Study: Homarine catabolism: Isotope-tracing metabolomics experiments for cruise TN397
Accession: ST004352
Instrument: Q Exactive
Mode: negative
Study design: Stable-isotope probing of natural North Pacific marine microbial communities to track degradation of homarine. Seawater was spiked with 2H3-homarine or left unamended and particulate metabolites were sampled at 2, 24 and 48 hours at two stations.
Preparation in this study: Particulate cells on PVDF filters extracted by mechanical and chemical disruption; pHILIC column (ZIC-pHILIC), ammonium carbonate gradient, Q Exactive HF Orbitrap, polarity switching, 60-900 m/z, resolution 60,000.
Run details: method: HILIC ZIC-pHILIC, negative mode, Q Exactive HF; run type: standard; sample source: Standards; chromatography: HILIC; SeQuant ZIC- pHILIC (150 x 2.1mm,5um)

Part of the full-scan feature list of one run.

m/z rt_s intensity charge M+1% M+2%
61.0089 1423 9.7e4 - - -
144.0196 1423 6.3e4 - - -
61.0042 1423 5.8e4 - - -
163.0255 1423 5.7e4 - - -
156.9424 1423 4.6e4 - - -
134.0446 1423 4.0e4 - - -
136.0395 1423 4.0e4 - - -
171.1385 1424 5.8e4 - - -
117.0033 1424 5.2e4 - - -
142.0501 1424 4.9e4 - - -
106.0162 1425 9.8e4 - - -
163.0507 1425 8.8e4 - - -
77.9902 1425 6.8e4 - - -
220.0839 1425 6.8e4 - - -
126.0664 1425 6.3e4 - - -
114.0299 1425 5.8e4 - - -
109.0227 1425 5.7e4 - - -
120.0275 1425 5.7e4 - - -
132.0388 1425 5.6e4 - - -
164.0571 1425 5.4e4 - - -
125.0541 1425 4.6e4 - - -
146.0464 1425 4.6e4 - - -
66.0166 1426 1.0e5 - - -
94.0118 1426 4.6e4 - - -
233.0681 1426 4.3e4 - - -
99.0553 1427 8.2e4 - - -
111.0383 1427 3.8e4 - - -
83.9930 1428 1.8e5 - - -
121.0034 1428 8.0e4 - - -
77.0134 1428 7.3e4 - - -
230.0684 1428 4.5e4 - - -
119.0435 1428 4.4e4 - - -
94.9920 1429 2.8e5 - - -
126.0300 1429 2.5e5 - - -
145.0400 1429 4.7e4 - - -
248.0794 1429 4.0e4 - - -
119.0353 1430 1.1e5 - - -
207.0886 1430 7.4e4 - - -
222.9298 1430 5.9e4 - - -
151.0254 1430 4.4e4 - - -
206.0571 1430 3.8e4 - - -
123.0079 1431 4.9e4 - - -
61.0175 1432 4.8e5 - - -
169.0613 1432 6.1e4 - - -
157.0612 1432 5.5e4 - - -
157.0113 1432 5.5e4 - - -
83.0127 1432 5.3e4 - - -
107.0369 1432 4.3e4 - - -
153.0411 1433 7.5e4 - - -
248.9663 1433 4.8e4 - - -
190.9184 1434 4.0e4 - - -
120.9713 1434 3.8e4 - - -
114.0551 1435 5.1e4 - - -
263.9124 1435 3.9e4 - - -
96.9590 1436 1.3e5 - - -
127.0392 1436 4.3e4 - - -
174.9407 1436 4.1e4 - - -
96.9764 1436 3.7e4 - - -
61.0011 1437 4.1e5 - - -
138.9135 1439 4.3e4 - - -
158.0463 1441 5.9e4 - - -
110.0370 1441 5.8e4 - - -
144.0195 1441 5.6e4 - - -
164.0651 1441 3.7e4 - - -
117.0033 1442 5.8e4 - - -
157.0115 1442 4.9e4 - - -
171.0406 1443 4.3e4 - - -
114.0381 1444 4.2e4 - - -
158.0159 1444 3.8e4 - - -
61.9883 1445 4.8e4 - - -
103.0390 1446 2.6e5 - - -
111.0384 1446 4.3e4 - - -
162.0779 1446 3.7e4 - - -
169.0613 1447 4.6e4 - - -
119.0606 1447 3.7e4 - - -
220.0840 1448 5.0e4 - - -
120.9713 1448 4.9e4 - - -
248.9664 1448 4.2e4 - - -
179.0458 1448 3.8e4 - - -
153.0411 1449 5.6e4 - - -
117.0296 1449 5.4e4 - - -
61.0014 1450 2.0e5 - - -
143.0706 1450 4.8e4 - - -
92.9663 1450 4.2e4 - - -
118.0135 1450 3.8e4 - - -
122.0714 1450 3.7e4 - - -
122.0431 1451 7.0e4 - - -
106.0160 1451 5.9e4 - - -
244.0843 1451 4.3e4 - - -
147.0557 1452 5.9e4 - - -
108.0080 1452 4.4e4 - - -
192.0411 1453 5.0e4 - - -
103.0292 1453 4.6e4 - - -
109.0226 1454 6.3e4 - - -
136.0395 1454 4.8e4 - - -
219.0886 1454 4.8e4 - - -
184.0625 1454 4.1e4 - - -
107.0115 1454 3.9e4 - - -
84.0443 1455 4.9e4 - - -
124.0031 1455 4.2e4 - - -
